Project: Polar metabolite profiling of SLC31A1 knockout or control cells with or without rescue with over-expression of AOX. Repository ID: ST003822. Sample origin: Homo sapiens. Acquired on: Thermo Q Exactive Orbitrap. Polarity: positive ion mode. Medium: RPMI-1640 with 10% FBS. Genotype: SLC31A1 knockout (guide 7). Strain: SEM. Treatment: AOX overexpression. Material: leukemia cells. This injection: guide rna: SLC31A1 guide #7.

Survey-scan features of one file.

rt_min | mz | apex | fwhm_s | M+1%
15.88 | 202.108 | 2.2e4 | 318 | -
16.03 | 115.050 | 2.3e4 | 312 | -
16.06 | 552.101 | 3.3e4 | 19 | -
16.06 | 391.960 | 2.2e4 | 208 | -
16.09 | 279.093 | 2.3e4 | 333 | -
16.14 | 300.976 | 2.2e4 | 152 | -
16.19 | 293.005 | 4.3e4 | 132 | -
16.21 | 280.983 | 5.4e4 | 160 | -
16.21 | 139.018 | 5.4e4 | 413 | -
16.24 | 141.051 | 3.3e4 | 202 | -
16.24 | 298.993 | 3.2e4 | 131 | -
16.24 | 220.925 | 3.1e4 | 216 | -
16.24 | 370.981 | 2.8e4 | 138 | -
16.32 | 709.930 | 2.2e4 | 34 | -
16.34 | 176.103 | 8.3e4 | 33 | -
16.34 | 250.994 | 2.2e4 | 107 | -
16.40 | 367.092 | 2.2e4 | 47 | -
16.42 | 351.936 | 1.1e5 | 135 | -
16.42 | 163.033 | 2.9e4 | 214 | -
16.45 | 322.909 | 5.8e4 | 197 | -
16.45 | 353.954 | 3.6e4 | 104 | -
16.45 | 311.944 | 3.5e4 | 112 | -
16.45 | 376.936 | 2.1e4 | 107 | -
16.53 | 352.971 | 4.1e4 | 115 | -
16.63 | 335.944 | 3.5e4 | 110 | -
16.63 | 218.936 | 3.3e4 | 103 | -
16.63 | 396.914 | 2.1e4 | 134 | -
16.65 | 179.990 | 2.2e4 | 118 | -
16.68 | 393.946 | 7.9e4 | 137 | -
16.71 | 274.994 | 8.6e4 | 158 | -
16.71 | 334.960 | 3.1e4 | 151 | -
16.71 | 575.086 | 2.7e4 | 28 | -
16.71 | 388.992 | 2.3e4 | 154 | -
16.73 | 182.077 | 1.2e5 | 262 | -
16.73 | 163.071 | 9.9e4 | 30 | -
16.76 | 375.936 | 9.7e4 | 154 | -
16.76 | 346.981 | 4.2e4 | 155 | -
16.78 | 122.006 | 3.2e4 | 227 | -
16.81 | 234.077 | 5.9e4 | 269 | -
16.81 | 440.942 | 3.8e4 | 28 | -
16.81 | 321.913 | 2.2e4 | 155 | -
16.84 | 233.968 | 2.6e4 | 107 | -
16.86 | 257.968 | 2.4e4 | 140 | -
16.89 | 278.903 | 3.8e4 | 154 | -
16.91 | 164.103 | 7.5e4 | 62 | -
16.97 | 208.154 | 5.5e4 | 469 | -
16.97 | 400.886 | 5.3e4 | 190 | -
16.97 | 256.984 | 3.7e4 | 160 | -
16.97 | 142.086 | 3.0e4 | 189 | -
17.02 | 215.028 | 2.7e4 | 56 | -
17.04 | 221.017 | 7.5e4 | 172 | -
17.07 | 158.165 | 1.6e5 | 111 | -
17.10 | 174.205 | 2.3e4 | 321 | -
17.12 | 304.899 | 3.8e4 | 177 | -
17.17 | 200.088 | 2.2e4 | 138 | -
17.20 | 452.880 | 8.5e4 | 113 | -
17.20 | 219.983 | 3.1e4 | 76 | -
17.20 | 293.989 | 2.7e4 | 101 | -
17.20 | 102.013 | 2.1e4 | 160 | -
17.22 | 244.933 | 4.6e4 | 165 | -
17.22 | 136.076 | 2.6e4 | 329 | -
17.25 | 197.017 | 1.0e5 | 143 | -
17.33 | 273.960 | 5.9e4 | 85 | -
17.33 | 390.876 | 3.5e4 | 106 | -
17.33 | 135.077 | 3.2e4 | 37 | -
17.35 | 142.948 | 6.3e4 | 228 | -
17.35 | 375.902 | 3.8e4 | 58 | -
17.35 | 160.901 | 3.1e4 | 47 | -
17.38 | 378.899 | 5.3e4 | 138 | -
17.38 | 198.001 | 5.2e4 | 131 | -
17.38 | 344.891 | 3.6e4 | 61 | -
17.38 | 274.944 | 2.1e4 | 67 | -
17.41 | 239.027 | 4.8e4 | 113 | -
17.41 | 418.892 | 4.6e4 | 76 | -
17.41 | 166.090 | 4.5e4 | 36 | -
17.43 | 374.902 | 2.2e5 | 70 | -
17.43 | 297.959 | 9.1e4 | 117 | -
17.43 | 179.061 | 5.4e4 | 81 | -
17.43 | 360.864 | 2.8e4 | 39 | -
17.46 | 143.040 | 1.7e5 | 143 | -
17.46 | 161.050 | 1.6e5 | 113 | -
17.46 | 438.840 | 5.8e4 | 54 | -
17.46 | 140.959 | 4.2e4 | 104 | -
17.46 | 146.926 | 3.0e4 | 17 | -
17.46 | 161.999 | 2.1e4 | 34 | -
17.48 | 296.925 | 1.5e5 | 39 | -
17.48 | 315.970 | 7.9e4 | 104 | -
17.48 | 422.866 | 5.7e4 | 45 | -
17.48 | 400.856 | 4.0e4 | 11 | -
17.48 | 300.884 | 3.0e4 | 75 | -
17.48 | 120.972 | 2.8e4 | 102 | -
17.48 | 203.956 | 2.6e4 | 28 | -
17.48 | 460.823 | 2.4e4 | 44 | -
17.48 | 376.899 | 2.1e4 | 54 | -
17.51 | 186.944 | 1.3e5 | 40 | -
17.51 | 164.930 | 8.3e4 | 48 | -
17.51 | 202.934 | 5.0e4 | 20 | -
17.51 | 266.915 | 4.8e4 | 36 | -
17.51 | 119.040 | 4.5e4 | 68 | -
17.51 | 300.897 | 3.2e4 | 25 | -
17.51 | 237.993 | 3.1e4 | 53 | -
17.51 | 462.857 | 2.4e4 | 8 | -
17.51 | 340.915 | 2.3e4 | 36 | -
17.54 | 292.908 | 1.0e5 | 18 | -
17.54 | 226.937 | 1.0e5 | 14 | -
17.54 | 89.107 | 9.8e4 | 123 | -
17.54 | 290.884 | 9.5e4 | 11 | -
17.54 | 218.949 | 7.9e4 | 20 | -
17.54 | 362.897 | 7.5e4 | 11 | -
17.54 | 186.912 | 5.4e4 | 14 | -
17.54 | 184.920 | 5.1e4 | 25 | -
17.54 | 396.847 | 4.2e4 | 15 | -
17.54 | 137.050 | 3.5e4 | 56 | -
17.54 | 550.814 | 2.5e4 | 8 | -
17.54 | 422.838 | 2.2e4 | 17 | -
17.54 | 528.830 | 2.1e4 | 11 | -
17.56 | 464.843 | 6.5e4 | 8 | -
17.56 | 398.871 | 5.8e4 | 9 | -
17.56 | 266.897 | 3.8e4 | 12 | -
17.56 | 570.808 | 3.5e4 | 8 | -
17.56 | 462.820 | 3.0e4 | 12 | -
17.56 | 204.923 | 2.4e4 | 9 | -
17.59 | 676.764 | 2.7e4 | 8 | -
17.64 | 160.016 | 3.0e4 | 6 | -
17.64 | 136.112 | 2.7e4 | 115 | -
17.69 | 331.001 | 5.8e4 | 22 | -
17.71 | 123.055 | 2.8e5 | 7 | -
17.74 | 84.963 | 2.6e5 | 6 | -
17.74 | 484.895 | 1.7e5 | 13 | -
17.76 | 128.937 | 2.2e5 | 37 | -
17.76 | 113.107 | 2.2e5 | 139 | -
17.76 | 210.943 | 1.0e5 | 15 | -
17.76 | 70.315 | 9.1e4 | 22 | -
17.76 | 75.200 | 7.2e4 | 6 | -
17.79 | 731.750 | 1.1e5 | 9 | -
17.79 | 70.753 | 9.1e4 | 10 | -
17.79 | 77.642 | 8.7e4 | 21 | -
17.79 | 160.181 | 8.4e4 | 38 | -
17.79 | 750.294 | 7.0e4 | 10 | -
17.81 | 123.055 | 3.0e5 | 10 | -
17.81 | 168.940 | 1.7e5 | 12 | -
17.81 | 157.083 | 8.7e4 | 10 | -
17.84 | 292.876 | 2.8e5 | 22 | -
17.84 | 286.928 | 1.9e5 | 37 | -
17.84 | 625.799 | 1.8e5 | 16 | -
17.84 | 550.870 | 1.7e5 | 25 | -
17.84 | 128.932 | 1.4e5 | 29 | -
17.84 | 660.776 | 1.3e5 | 10 | -
17.84 | 382.903 | 1.3e5 | 21 | -
17.84 | 213.160 | 1.1e5 | 9 | -
17.84 | 73.195 | 1.1e5 | 22 | -
17.86 | 170.950 | 3.2e5 | 29 | -
17.86 | 855.757 | 3.2e5 | 19 | -
17.86 | 637.792 | 2.7e5 | 25 | -
17.86 | 213.110 | 2.7e5 | 28 | -
17.86 | 510.850 | 2.7e5 | 12 | -
17.86 | 981.733 | 2.4e5 | 19 | -
17.86 | 413.265 | 2.1e5 | 25 | -
17.86 | 462.877 | 2.0e5 | 26 | -
17.86 | 896.281 | 1.9e5 | 13 | -
17.86 | 249.965 | 1.8e5 | 22 | -
17.86 | 812.299 | 1.8e5 | 28 | -
17.86 | 865.279 | 1.7e5 | 21 | -
17.86 | 761.787 | 1.7e5 | 23 | -
17.86 | 72.081 | 1.7e5 | 35 | -
17.86 | 994.699 | 1.5e5 | 13 | -
17.86 | 147.168 | 1.1e5 | 27 | -
17.88 | 572.804 | 3.1e5 | 19 | -
17.88 | 781.297 | 2.9e5 | 16 | -
17.88 | 907.272 | 2.7e5 | 19 | 118
17.88 | 835.753 | 2.7e5 | 13 | -
17.88 | 302.905 | 2.7e5 | 16 | -
17.88 | 793.760 | 2.4e5 | 15 | -
17.88 | 805.755 | 2.2e5 | 15 | -
17.88 | 519.838 | 2.2e5 | 16 | -
17.88 | 972.714 | 2.0e5 | 20 | -
17.88 | 209.942 | 1.9e5 | 22 | -
17.88 | 235.016 | 1.8e5 | 29 | -
17.88 | 801.307 | 1.6e5 | 26 | -
17.88 | 355.929 | 1.5e5 | 18 | -
17.88 | 275.034 | 1.4e5 | 15 | -
17.88 | 82.089 | 1.4e5 | 10 | -
17.88 | 951.733 | 1.3e5 | 15 | -
17.88 | 315.905 | 1.2e5 | 12 | -
17.88 | 91.420 | 1.1e5 | 13 | -
17.88 | 88.978 | 9.5e4 | 13 | -
17.91 | 340.902 | 2.9e5 | 16 | -
17.91 | 550.839 | 2.8e5 | 15 | -
17.91 | 421.900 | 1.6e5 | 22 | -
17.91 | 79.647 | 1.5e5 | 18 | -
17.91 | 877.741 | 1.4e5 | 9 | -
17.91 | 342.895 | 1.4e5 | 12 | -
17.91 | 213.939 | 1.2e5 | 19 | -
17.91 | 358.880 | 1.1e5 | 22 | -
17.91 | 226.904 | 1.1e5 | 29 | -
17.91 | 100.752 | 1.1e5 | 21 | -
17.91 | 85.219 | 1.0e5 | 26 | -
17.91 | 80.085 | 9.2e4 | 18 | -
17.93 | 594.832 | 3.2e5 | 15 | -
17.93 | 709.777 | 3.2e5 | 26 | -
17.93 | 583.808 | 3.1e5 | 19 | -
17.93 | 315.936 | 2.9e5 | 25 | -
17.93 | 168.953 | 2.8e5 | 28 | -
17.93 | 889.740 | 2.7e5 | 25 | -
17.93 | 700.762 | 2.4e5 | 15 | -
17.93 | 332.868 | 2.3e5 | 26 | -
17.93 | 949.259 | 2.2e5 | 18 | -
17.93 | 72.758 | 1.9e5 | 22 | -
17.93 | 77.643 | 1.4e5 | 18 | -
17.93 | 843.294 | 1.1e5 | 10 | -
17.93 | 890.705 | 9.0e4 | 18 | -
17.96 | 539.847 | 2.6e5 | 13 | -
17.96 | 918.264 | 2.4e5 | 10 | -
17.96 | 823.291 | 2.3e5 | 23 | -
17.96 | 666.319 | 2.2e5 | 9 | -
17.96 | 939.745 | 2.1e5 | 23 | -
17.96 | 815.742 | 2.1e5 | 16 | -
17.96 | 731.750 | 2.0e5 | 10 | -
17.96 | 248.931 | 1.9e5 | 20 | -
17.96 | 170.096 | 1.8e5 | 10 | -
17.96 | 908.740 | 1.7e5 | 13 | -
17.96 | 70.315 | 1.5e5 | 22 | -
17.96 | 73.196 | 1.4e5 | 18 | -
17.96 | 100.752 | 1.1e5 | 7 | -
17.96 | 91.420 | 1.1e5 | 12 | -
17.96 | 568.839 | 9.0e4 | 18 | -
17.98 | 976.661 | 2.5e5 | 19 | -
17.98 | 526.831 | 2.2e5 | 23 | -
17.98 | 888.735 | 2.1e5 | 20 | -
17.98 | 770.306 | 2.1e5 | 16 | -
17.98 | 739.309 | 2.0e5 | 22 | -
17.98 | 408.868 | 1.9e5 | 25 | -
17.98 | 695.845 | 1.9e5 | 22 | -
17.98 | 528.851 | 1.8e5 | 22 | -
17.98 | 317.915 | 1.6e5 | 22 | -
17.98 | 750.295 | 1.6e5 | 10 | -
17.98 | 638.793 | 1.5e5 | 26 | -
17.98 | 72.757 | 1.0e5 | 29 | -
18.01 | 897.751 | 2.8e5 | 19 | -
18.01 | 848.711 | 2.5e5 | 20 | -
18.01 | 919.734 | 2.4e5 | 13 | -
18.01 | 762.758 | 2.3e5 | 20 | -
18.01 | 235.012 | 2.2e5 | 21 | -
18.01 | 104.992 | 2.0e5 | 31 | -
18.01 | 960.251 | 1.7e5 | 23 | -
18.01 | 398.839 | 1.7e5 | 25 | -
18.01 | 677.305 | 1.6e5 | 16 | -
18.01 | 298.922 | 1.5e5 | 31 | -
18.01 | 980.261 | 1.4e5 | 12 | -
18.01 | 102.128 | 1.1e5 | 21 | -
18.03 | 823.792 | 3.2e5 | 23 | -
18.03 | 123.055 | 2.2e5 | 12 | -
18.03 | 938.275 | 2.1e5 | 19 | -
18.03 | 572.849 | 2.0e5 | 26 | -
18.03 | 611.863 | 2.0e5 | 15 | -
18.03 | 705.833 | 1.6e5 | 10 | -
18.03 | 98.309 | 1.2e5 | 16 | -
18.03 | 96.044 | 7.4e4 | 18 | -
18.06 | 603.819 | 3.0e5 | 22 | -
18.06 | 686.324 | 1.6e5 | 12 | -
18.06 | 696.844 | 1.4e5 | 15 | -
18.06 | 400.902 | 1.0e5 | 10 | -
18.08 | 549.870 | 3.0e5 | 25 | -
18.08 | 168.954 | 2.1e5 | 16 | -
18.10 | 140.972 | 3.0e5 | 33 | -
18.10 | 111.092 | 2.7e5 | 263 | -
18.10 | 340.864 | 2.0e5 | 9 | -
18.10 | 329.004 | 2.0e5 | 123 | -
18.10 | 728.317 | 1.3e5 | 9 | -
18.10 | 236.933 | 1.3e5 | 28 | -
18.10 | 171.138 | 1.1e5 | 9 | -
18.10 | 89.107 | 8.3e4 | 117 | -
18.13 | 420.318 | 1.0e5 | 117 | -
18.13 | 433.330 | 9.8e4 | 122 | -
18.13 | 315.905 | 9.1e4 | 6 | -
18.15 | 122.096 | 1.2e5 | 16 | -
18.15 | 378.878 | 1.1e5 | 27 | -
18.15 | 128.143 | 9.0e4 | 16 | -
18.15 | 184.181 | 8.7e4 | 13 | -
18.15 | 189.196 | 8.0e4 | 116 | -
18.15 | 74.060 | 7.2e4 | 114 | -
18.18 | 484.895 | 1.7e5 | 22 | -
18.18 | 186.944 | 1.3e5 | 19 | -
18.18 | 172.153 | 1.3e5 | 114 | -
18.18 | 292.908 | 1.2e5 | 21 | -
18.18 | 185.092 | 5.2e4 | 111 | -
18.20 | 213.160 | 8.6e4 | 117 | -
18.20 | 151.097 | 6.9e4 | 9 | -
18.20 | 147.169 | 6.8e4 | 113 | -
18.20 | 138.091 | 6.5e4 | 20 | -
18.23 | 195.123 | 1.2e5 | 113 | -
18.23 | 746.794 | 8.7e4 | 9 | -
18.25 | 180.964 | 2.6e5 | 47 | -
18.25 | 101.060 | 9.9e4 | 114 | -
18.25 | 757.781 | 7.8e4 | 12 | -
18.25 | 313.143 | 6.5e4 | 91 | -
18.25 | 120.066 | 5.7e4 | 30 | -
18.28 | 670.801 | 2.1e5 | 13 | -
18.28 | 944.721 | 8.1e4 | 9 | -
18.28 | 726.787 | 5.8e4 | 12 | -
18.28 | 788.783 | 5.3e4 | 9 | -
18.28 | 75.055 | 4.6e4 | 105 | -
18.28 | 84.044 | 3.2e4 | 20 | -
18.30 | 123.055 | 2.5e5 | 22 | -
18.30 | 648.818 | 1.6e5 | 16 | -
18.30 | 692.778 | 1.6e5 | 13 | -
18.30 | 652.764 | 1.5e5 | 11 | -
18.30 | 144.921 | 1.4e5 | 8 | -
18.30 | 838.759 | 1.1e5 | 9 | -
18.30 | 754.777 | 1.1e5 | 13 | -
18.30 | 900.763 | 9.8e4 | 12 | -
18.30 | 146.931 | 9.8e4 | 8 | -
18.30 | 736.745 | 8.1e4 | 15 | -
18.30 | 860.740 | 8.0e4 | 6 | -
18.30 | 798.744 | 7.9e4 | 16 | -
18.30 | 841.762 | 6.6e4 | 6 | -
18.30 | 984.743 | 6.6e4 | 14 | -
18.30 | 842.704 | 6.1e4 | 12 | -
18.30 | 234.077 | 4.3e4 | 32 | -
18.30 | 137.071 | 3.6e4 | 105 | -
18.30 | 827.773 | 3.5e4 | 6 | -
18.30 | 610.772 | 2.5e4 | 8 | -
18.33 | 524.820 | 2.5e5 | 15 | -
18.33 | 542.858 | 2.4e5 | 15 | -
18.33 | 144.921 | 2.0e5 | 11 | -
18.33 | 564.836 | 2.0e5 | 19 | -
18.33 | 630.781 | 2.0e5 | 12 | -
18.33 | 546.804 | 1.8e5 | 16 | -
18.33 | 608.776 | 1.7e5 | 19 | -
18.33 | 608.802 | 1.7e5 | 13 | -
18.33 | 330.876 | 1.6e5 | 18 | -
18.33 | 732.799 | 1.5e5 | 13 | -
18.33 | 674.741 | 1.4e5 | 13 | -
18.33 | 816.782 | 1.1e5 | 13 | -
18.33 | 436.840 | 1.0e5 | 12 | -
18.33 | 922.746 | 8.5e4 | 13 | -
18.33 | 626.835 | 7.8e4 | 11 | -
18.33 | 780.705 | 7.5e4 | 11 | -
18.33 | 710.815 | 7.0e4 | 19 | -
18.33 | 414.005 | 6.9e4 | 107 | -
18.33 | 820.728 | 6.9e4 | 17 | -
18.33 | 776.759 | 6.4e4 | 11 | -
18.33 | 452.321 | 5.0e4 | 49 | -
18.33 | 758.722 | 5.0e4 | 12 | -
18.33 | 796.680 | 4.7e4 | 14 | -
18.33 | 160.060 | 4.0e4 | 107 | -
18.33 | 762.763 | 3.5e4 | 9 | -
18.33 | 127.050 | 2.9e4 | 43 | -
18.33 | 126.128 | 2.5e4 | 105 | -
18.35 | 480.856 | 3.1e5 | 18 | -
18.35 | 396.872 | 2.6e5 | 18 | -
18.35 | 502.838 | 2.4e5 | 17 | -
18.35 | 586.819 | 2.1e5 | 15 | -
18.35 | 714.762 | 1.2e5 | 13 | -
18.35 | 690.716 | 9.0e4 | 32 | -
18.35 | 398.844 | 8.4e4 | 15 | -
18.35 | 730.737 | 8.0e4 | 32 | -
18.35 | 144.974 | 7.8e4 | 17 | -
18.35 | 374.891 | 6.1e4 | 15 | -
18.35 | 144.882 | 5.5e4 | 12 | -
18.35 | 226.911 | 5.4e4 | 15 | -
18.35 | 141.139 | 4.0e4 | 41 | -
18.35 | 179.064 | 3.8e4 | 26 | -
18.35 | 73.065 | 3.7e4 | 111 | -
18.35 | 876.715 | 3.6e4 | 11 | -
18.35 | 452.814 | 3.4e4 | 27 | -
18.35 | 773.754 | 3.2e4 | 12 | -
18.35 | 110.060 | 3.1e4 | 32 | -
18.38 | 584.756 | 2.1e5 | 29 | -
18.38 | 144.932 | 1.4e5 | 20 | -
18.38 | 686.771 | 1.0e5 | 32 | -
18.38 | 668.739 | 8.4e4 | 26 | -
18.38 | 854.733 | 7.3e4 | 12 | -
18.38 | 748.768 | 7.1e4 | 37 | -
18.38 | 480.791 | 6.6e4 | 24 | -
18.38 | 832.755 | 6.2e4 | 17 | -
18.38 | 399.249 | 5.9e4 | 107 | -
18.38 | 836.697 | 5.1e4 | 20 | -
18.38 | 149.117 | 4.8e4 | 84 | -
18.38 | 208.060 | 4.2e4 | 18 | -
18.38 | 114.055 | 3.3e4 | 86 | -
18.38 | 165.113 | 2.6e4 | 20 | -
18.38 | 280.136 | 2.3e4 | 26 | -
18.40 | 228.910 | 2.6e5 | 23 | -
18.40 | 518.786 | 2.4e5 | 21 | -
18.40 | 456.811 | 1.7e5 | 26 | -
18.40 | 540.795 | 1.1e5 | 24 | -
18.40 | 580.811 | 1.1e5 | 26 | -
18.40 | 646.755 | 1.1e5 | 35 | -
18.40 | 624.772 | 1.0e5 | 32 | -
18.40 | 708.753 | 9.6e4 | 35 | -
18.40 | 414.819 | 9.6e4 | 21 | -
18.40 | 420.331 | 9.3e4 | 88 | -
18.40 | 770.752 | 9.1e4 | 15 | -
18.40 | 562.774 | 8.9e4 | 31 | -
18.40 | 290.910 | 6.9e4 | 23 | -
18.40 | 938.721 | 6.7e4 | 9 | -
18.40 | 792.734 | 5.1e4 | 17 | -
18.40 | 814.719 | 5.0e4 | 40 | -
18.40 | 170.118 | 3.8e4 | 98 | -
